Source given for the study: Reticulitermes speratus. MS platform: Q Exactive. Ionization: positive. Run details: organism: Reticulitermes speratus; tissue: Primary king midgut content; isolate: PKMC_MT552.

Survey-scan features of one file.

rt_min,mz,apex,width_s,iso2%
34.68,452.873,2.2e4,25,-
34.68,403.002,2.1e4,17,-
34.72,807.538,8.6e4,50,-
34.72,850.556,5.7e4,18,-
34.72,311.946,2.3e4,25,-
34.72,662.588,2.1e4,13,-
34.75,770.606,7.0e4,18,-
34.75,293.884,2.9e4,37,-
34.75,369.125,2.5e4,25,-
34.75,361.913,2.4e4,25,-
34.75,238.188,2.2e4,33,-
34.78,919.560,5.9e4,16,-
34.78,743.607,4.5e4,18,-
34.78,928.499,3.1e4,14,-
34.78,447.231,2.8e4,81,-
34.78,697.227,2.2e4,23,-
34.78,279.232,2.2e4,8,-
34.82,550.218,4.7e4,12,-
34.82,342.264,3.3e4,54,-
34.85,808.543,5.6e4,16,-
34.85,720.547,5.1e4,8,-
34.85,818.636,4.1e4,18,-
34.85,802.560,2.5e4,10,-
34.89,737.605,7.7e4,15,-
34.89,740.521,7.6e4,10,-
34.89,605.316,6.4e4,15,-
34.89,750.544,6.0e4,8,-
34.89,436.342,5.5e4,173,-
34.89,695.546,4.8e4,30,-
34.89,659.272,3.4e4,47,-
34.92,474.136,5.1e4,73,-
34.92,287.089,2.6e4,35,-
34.92,267.159,2.3e4,29,-
34.95,890.525,9.3e4,12,-
34.95,785.595,8.6e4,12,-
34.95,520.509,6.7e4,24,-
34.95,703.576,6.2e4,23,-
34.95,468.304,6.0e4,31,-
34.95,241.204,5.4e4,41,-
34.95,355.106,5.2e4,30,-
34.95,568.530,4.5e4,17,-
34.95,1006.527,4.5e4,21,-
34.95,239.143,4.0e4,8,-
34.95,556.494,3.9e4,17,-
34.95,255.232,3.3e4,19,-
34.95,265.216,3.2e4,23,-
34.95,243.043,2.9e4,26,-
34.95,271.227,2.6e4,45,-
34.95,229.143,2.4e4,58,-
34.99,817.400,9.8e4,12,-
34.99,786.699,9.4e4,8,-
34.99,860.524,8.4e4,10,-
34.99,866.541,8.3e4,15,60
34.99,839.569,8.1e4,10,-
34.99,909.534,7.3e4,17,-
34.99,848.060,6.4e4,8,-
34.99,902.571,6.3e4,14,-
34.99,577.423,5.7e4,21,-
34.99,357.236,5.6e4,21,-
34.99,882.516,4.9e4,19,-
34.99,446.292,4.4e4,19,-
34.99,477.756,4.1e4,17,-
34.99,792.565,4.0e4,30,-
34.99,269.247,3.7e4,33,-
34.99,247.105,3.7e4,201,-
34.99,409.204,3.3e4,33,-
34.99,239.164,3.0e4,83,-
34.99,344.035,2.8e4,51,-
35.03,660.542,7.7e4,12,-
35.03,666.640,7.2e4,14,-
35.03,531.441,4.2e4,23,-
35.03,318.153,3.7e4,12,-
35.03,323.932,2.7e4,102,-
35.03,312.943,2.4e4,31,-
35.03,226.180,2.3e4,33,-
35.06,515.446,9.5e4,10,-
35.06,726.545,8.0e4,8,-
35.06,681.471,7.7e4,13,-
35.06,906.555,4.8e4,17,-
35.06,420.319,4.2e4,33,-
35.06,570.458,2.9e4,20,-
35.06,237.148,2.2e4,51,-
35.09,674.568,8.4e4,37,-
35.09,752.559,6.7e4,10,-
35.09,379.249,5.2e4,79,-
35.09,708.578,4.2e4,18,-
35.09,562.519,3.8e4,16,-
35.09,702.539,3.6e4,21,-
35.09,222.170,2.8e4,74,-
35.09,338.009,2.6e4,16,-
35.09,355.284,2.2e4,18,-
35.09,236.113,2.0e4,10,-
35.13,490.426,8.7e4,12,-
35.13,700.538,8.0e4,10,-
35.13,796.547,5.0e4,8,-
35.13,833.555,4.0e4,31,-
35.13,431.238,2.2e4,13,-
35.13,298.878,2.1e4,15,-
35.16,603.439,7.0e4,16,-
35.16,540.535,3.5e4,8,-
35.16,302.934,2.2e4,16,-
35.16,323.957,2.2e4,16,-
35.20,802.490,6.2e4,10,-
35.20,244.191,3.3e4,18,-
35.20,237.164,3.1e4,54,-
35.20,577.519,2.8e4,8,-
35.20,283.226,2.8e4,12,-
35.20,447.231,2.8e4,16,-
35.23,778.478,6.9e4,10,-
35.23,846.608,6.6e4,10,-
35.23,457.272,3.6e4,58,-
35.23,763.506,3.5e4,8,-
35.23,377.019,2.8e4,16,-
35.27,824.474,4.0e4,8,-
35.27,295.149,3.4e4,14,-
35.27,279.231,2.2e4,18,-
35.27,226.159,2.1e4,14,-
35.30,725.604,4.4e4,12,-
35.30,818.636,3.0e4,16,-
35.30,327.904,2.8e4,18,-
35.30,380.017,2.8e4,12,-
35.30,294.867,2.0e4,16,-
35.33,750.541,3.2e4,8,-
35.33,282.905,2.7e4,16,-
35.33,230.248,2.3e4,14,-
35.36,791.562,1.0e5,36,-
35.36,691.512,5.7e4,8,-
35.36,733.622,5.5e4,16,-
35.36,520.333,3.5e4,10,-
35.36,330.977,3.2e4,71,-
35.36,274.274,3.0e4,8,-
35.36,230.124,2.2e4,10,-
35.40,224.186,8.8e4,1895,-
35.40,590.473,6.3e4,9,-
35.40,659.273,3.7e4,19,-
35.44,758.571,7.8e4,14,-
35.44,433.214,6.3e4,22,-
35.44,276.217,5.2e4,47,-
35.44,262.069,3.4e4,40,-
35.44,254.211,3.3e4,36,-
35.44,241.122,3.3e4,23,-
35.44,241.216,3.1e4,42,-
35.44,297.082,3.0e4,78,-
35.44,255.159,2.1e4,34,-
35.48,679.335,8.9e4,23,-
35.48,1342.926,8.5e4,9,-
35.48,858.526,7.4e4,11,-
35.48,872.480,6.5e4,13,-
35.48,515.179,5.6e4,19,-
35.48,860.525,4.6e4,15,-
35.48,482.406,4.5e4,14,-
35.48,675.577,4.2e4,15,-
35.48,373.962,3.3e4,23,-
35.48,570.510,3.3e4,36,-
35.48,320.207,3.3e4,48,-
35.48,388.342,3.3e4,36,-
35.48,335.221,3.2e4,17,-
35.48,227.201,3.2e4,25,-
35.48,446.121,3.1e4,19,-
35.48,304.176,3.0e4,30,-
35.48,241.180,2.8e4,25,-
35.48,437.345,2.5e4,50,-
35.51,872.624,9.8e4,21,-
35.51,582.510,8.8e4,34,-
35.51,772.548,8.6e4,13,-
35.51,941.484,7.4e4,11,-
35.51,839.644,7.3e4,58,-
35.51,903.529,7.2e4,7,-
35.51,265.138,6.7e4,95,-
35.51,564.359,6.7e4,383,-
35.51,882.436,6.4e4,13,-
35.51,934.451,6.0e4,13,-
35.51,401.262,5.9e4,31,-
35.51,285.206,4.9e4,14,-
35.51,494.250,4.5e4,60,-
35.51,477.224,4.3e4,34,-
35.51,681.254,3.9e4,21,-
35.51,882.508,3.6e4,17,-
35.51,452.322,3.1e4,38,-
35.51,233.154,2.8e4,34,-
35.55,540.535,9.2e4,17,-
35.55,552.535,9.0e4,21,-
35.55,784.550,8.5e4,10,-
35.55,848.478,3.8e4,13,-
35.55,262.165,3.7e4,27,-
35.55,239.128,3.5e4,70,-
35.59,355.106,4.8e4,38,-
35.59,333.974,3.9e4,114,-
35.59,872.543,3.0e4,69,-
35.62,629.455,6.3e4,17,-
35.62,533.341,5.5e4,27,-
35.62,833.555,5.3e4,12,-
35.62,706.539,3.9e4,8,-
35.62,339.131,3.4e4,111,-
35.62,722.628,3.4e4,13,-
35.62,364.986,3.1e4,21,-
35.62,817.580,2.7e4,20,-
35.65,620.503,8.0e4,13,-
35.65,590.492,2.8e4,11,-
35.65,241.122,2.6e4,63,-
